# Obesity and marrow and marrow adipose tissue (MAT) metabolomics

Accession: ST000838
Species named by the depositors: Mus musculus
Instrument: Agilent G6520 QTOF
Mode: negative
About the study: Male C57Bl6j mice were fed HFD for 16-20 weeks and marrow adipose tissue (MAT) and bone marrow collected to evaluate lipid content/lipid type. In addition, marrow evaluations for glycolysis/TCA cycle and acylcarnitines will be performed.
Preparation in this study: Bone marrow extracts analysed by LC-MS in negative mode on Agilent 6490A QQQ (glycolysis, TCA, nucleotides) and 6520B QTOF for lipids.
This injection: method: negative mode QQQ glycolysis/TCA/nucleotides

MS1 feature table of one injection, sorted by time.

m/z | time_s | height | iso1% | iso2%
691.370 | 1627 | 8.1e2 | - | -
638.340 | 1627 | 8.1e2 | - | -
672.340 | 1627 | 7.9e2 | - | -
494.973 | 1628 | 1.5e3 | - | -
581.363 | 1629 | 1.4e3 | - | -
477.269 | 1629 | 1.4e3 | - | -
480.974 | 1629 | 1.3e3 | - | -
500.274 | 1629 | 1.1e3 | - | -
556.334 | 1629 | 8.9e2 | - | -
675.352 | 1629 | 8.3e2 | - | -
477.277 | 1630 | 1.6e3 | - | -
673.351 | 1630 | 1.6e3 | - | -
389.125 | 1630 | 1.3e3 | - | -
617.350 | 1630 | 1.3e3 | - | -
516.290 | 1630 | 1.3e3 | - | -
485.275 | 1630 | 1.2e3 | - | -
317.098 | 1630 | 1.2e3 | - | -
304.064 | 1630 | 1.1e3 | - | -
301.220 | 1630 | 9.9e2 | - | -
619.338 | 1630 | 8.2e2 | - | -
533.312 | 1630 | 8.0e2 | - | -
763.344 | 1630 | 7.9e2 | 53 | -
663.350 | 1631 | 1.6e3 | - | -
341.034 | 1631 | 1.3e3 | - | -
729.368 | 1631 | 1.1e3 | - | -
174.061 | 1631 | 1.1e3 | - | -
665.345 | 1631 | 9.6e2 | - | -
543.288 | 1631 | 9.6e2 | - | -
346.098 | 1632 | 9.4e2 | - | -
364.239 | 1632 | 9.4e2 | - | -
450.304 | 1632 | 9.0e2 | - | -
485.270 | 1633 | 1.2e3 | - | -
683.342 | 1633 | 8.3e2 | - | -
558.326 | 1633 | 8.2e2 | - | -
432.262 | 1634 | 1.3e3 | - | -
263.061 | 1634 | 7.9e2 | - | -
476.333 | 1635 | 1.4e3 | - | -
253.017 | 1635 | 1.3e3 | - | -
303.232 | 1635 | 1.2e3 | - | -
253.221 | 1636 | 1.8e3 | - | -
486.257 | 1636 | 1.7e3 | - | -
253.219 | 1637 | 1.2e3 | - | -
448.272 | 1637 | 1.1e3 | - | -
518.291 | 1637 | 9.7e2 | - | -
360.143 | 1637 | 7.8e2 | - | -
259.818 | 1638 | 9.7e2 | - | -
681.355 | 1638 | 8.7e2 | - | -
458.222 | 1639 | 9.9e2 | - | -
331.925 | 1639 | 9.4e2 | - | -
664.340 | 1639 | 8.9e2 | - | -
619.353 | 1639 | 8.4e2 | - | -
465.275 | 1639 | 7.8e2 | - | -
607.360 | 1639 | 7.7e2 | - | -
516.286 | 1640 | 1.1e3 | - | -
309.104 | 1640 | 1.1e3 | - | -
221.844 | 1640 | 1.0e3 | - | -
420.227 | 1641 | 9.1e2 | - | -
173.076 | 1641 | 8.2e2 | - | -
309.107 | 1641 | 8.2e2 | - | -
281.251 | 1642 | 1.6e3 | 29 | -
219.847 | 1642 | 1.3e3 | - | -
263.057 | 1642 | 8.5e2 | - | -
116.964 | 1642 | 7.6e2 | - | -
532.317 | 1643 | 1.3e3 | - | -
276.932 | 1643 | 1.1e3 | - | -
404.229 | 1643 | 7.9e2 | - | -
474.260 | 1644 | 1.4e3 | - | -
269.251 | 1644 | 1.2e3 | - | -
134.893 | 1644 | 1.0e3 | - | -
511.292 | 1644 | 8.9e2 | - | -
475.286 | 1645 | 1.3e3 | - | -
729.362 | 1645 | 1.1e3 | - | -
528.296 | 1645 | 8.8e2 | - | -
339.204 | 1646 | 1.7e3 | - | -
334.144 | 1646 | 9.6e2 | - | -
546.312 | 1646 | 9.5e2 | - | -
321.209 | 1646 | 8.6e2 | - | -
541.289 | 1646 | 8.0e2 | - | -
275.220 | 1647 | 8.2e2 | - | -
432.267 | 1648 | 1.1e3 | - | -
431.184 | 1648 | 9.5e2 | - | -
491.275 | 1649 | 1.7e3 | - | -
299.823 | 1649 | 1.3e3 | - | -
543.294 | 1649 | 1.0e3 | - | -
583.334 | 1650 | 1.8e3 | - | -
332.919 | 1650 | 1.7e3 | - | -
506.296 | 1650 | 1.0e3 | - | -
765.344 | 1650 | 8.3e2 | - | -
134.895 | 1651 | 1.1e3 | - | -
591.337 | 1651 | 1.0e3 | - | -
233.061 | 1651 | 9.9e2 | - | -
500.267 | 1651 | 9.6e2 | - | -
636.354 | 1651 | 8.1e2 | - | -
474.262 | 1652 | 1.3e3 | - | -
177.043 | 1652 | 1.3e3 | - | -
317.096 | 1652 | 1.3e3 | - | -
471.262 | 1652 | 1.3e3 | - | -
459.307 | 1652 | 1.2e3 | - | -
543.300 | 1652 | 1.0e3 | - | -
504.293 | 1653 | 1.9e3 | - | -
464.271 | 1653 | 1.2e3 | - | -
440.874 | 1653 | 9.4e2 | - | -
326.025 | 1654 | 1.3e3 | - | -
763.347 | 1654 | 7.7e2 | - | -
288.069 | 1655 | 1.4e3 | - | -
270.900 | 1655 | 9.4e2 | - | -
450.302 | 1655 | 8.5e2 | - | -
459.299 | 1656 | 1.2e3 | - | -
285.052 | 1656 | 8.9e2 | - | -
545.297 | 1657 | 1.1e3 | - | -
285.102 | 1657 | 8.1e2 | - | -
331.104 | 1658 | 1.8e3 | - | -
531.301 | 1658 | 1.6e3 | - | -
290.910 | 1658 | 1.5e3 | - | -
499.282 | 1658 | 1.4e3 | - | -
418.237 | 1658 | 1.2e3 | - | -
352.862 | 1658 | 8.8e2 | - | -
316.066 | 1659 | 1.7e3 | - | -
474.267 | 1659 | 1.2e3 | - | -
532.316 | 1659 | 1.1e3 | - | -
448.270 | 1659 | 9.6e2 | - | -
511.287 | 1660 | 8.6e2 | - | -
401.202 | 1660 | 8.5e2 | - | -
177.042 | 1661 | 1.2e3 | - | -
485.269 | 1661 | 1.1e3 | - | -
291.100 | 1661 | 9.3e2 | - | -
664.336 | 1661 | 8.5e2 | - | -
380.908 | 1661 | 8.1e2 | - | -
338.900 | 1662 | 1.5e3 | - | -
276.934 | 1662 | 1.5e3 | - | -
643.360 | 1662 | 9.1e2 | - | -
619.336 | 1662 | 7.7e2 | - | -
445.247 | 1663 | 1.3e3 | - | -
432.260 | 1663 | 1.1e3 | - | -
498.260 | 1663 | 8.3e2 | - | -
331.928 | 1664 | 1.2e3 | - | -
546.312 | 1664 | 9.4e2 | - | -
180.992 | 1665 | 1.5e3 | - | -
212.931 | 1665 | 1.4e3 | - | -
661.375 | 1665 | 1.3e3 | - | -
419.213 | 1665 | 1.2e3 | - | -
404.998 | 1665 | 7.7e2 | - | -
505.283 | 1666 | 1.8e3 | - | -
502.263 | 1666 | 1.7e3 | - | -
527.282 | 1666 | 1.2e3 | - | -
458.230 | 1666 | 9.8e2 | - | -
415.183 | 1667 | 1.0e3 | - | -
348.884 | 1667 | 9.9e2 | - | -
367.891 | 1667 | 8.6e2 | - | -
699.363 | 1668 | 1.3e3 | - | -
390.133 | 1668 | 1.1e3 | - | -
358.160 | 1668 | 8.2e2 | - | -
475.285 | 1669 | 1.2e3 | - | -
275.109 | 1669 | 1.0e3 | - | -
339.199 | 1669 | 9.6e2 | - | -
372.139 | 1669 | 8.7e2 | - | -
340.040 | 1669 | 7.7e2 | - | -
473.276 | 1670 | 1.7e3 | - | -
253.017 | 1670 | 1.6e3 | - | -
420.234 | 1670 | 8.4e2 | - | -
199.807 | 1670 | 8.3e2 | - | -
432.267 | 1671 | 1.2e3 | - | -
591.332 | 1671 | 8.3e2 | - | -
458.223 | 1672 | 1.0e3 | - | -
221.845 | 1672 | 9.4e2 | - | -
450.301 | 1672 | 8.3e2 | - | -
440.880 | 1672 | 7.6e2 | - | -
389.125 | 1673 | 1.6e3 | - | -
331.923 | 1673 | 1.1e3 | - | -
546.318 | 1674 | 9.7e2 | - | -
365.227 | 1674 | 9.1e2 | - | -
194.907 | 1675 | 9.0e2 | - | -
528.293 | 1675 | 8.3e2 | - | -
372.139 | 1675 | 8.2e2 | - | -
488.969 | 1675 | 7.9e2 | - | -
624.332 | 1675 | 7.7e2 | - | -
459.310 | 1676 | 1.3e3 | - | -
195.035 | 1676 | 9.3e2 | - | -
356.997 | 1676 | 8.5e2 | - | -
477.270 | 1676 | 8.5e2 | - | -
417.189 | 1676 | 7.6e2 | - | -
475.289 | 1678 | 1.2e3 | - | -
346.096 | 1678 | 1.1e3 | - | -
519.282 | 1678 | 1.0e3 | - | -
403.188 | 1678 | 9.0e2 | - | -
348.887 | 1678 | 8.4e2 | - | -
607.374 | 1678 | 8.0e2 | - | -
196.997 | 1678 | 7.7e2 | - | -
502.269 | 1680 | 1.5e3 | - | -
326.026 | 1680 | 1.4e3 | - | -
485.273 | 1680 | 9.3e2 | - | -
259.924 | 1681 | 1.8e3 | - | -
116.964 | 1681 | 7.9e2 | - | -
293.894 | 1682 | 1.2e3 | - | -
293.180 | 1682 | 1.0e3 | - | -
435.282 | 1683 | 1.0e3 | - | -
445.253 | 1683 | 9.6e2 | - | -
458.228 | 1683 | 8.8e2 | - | -
516.288 | 1684 | 1.2e3 | - | -
177.044 | 1684 | 1.1e3 | - | -
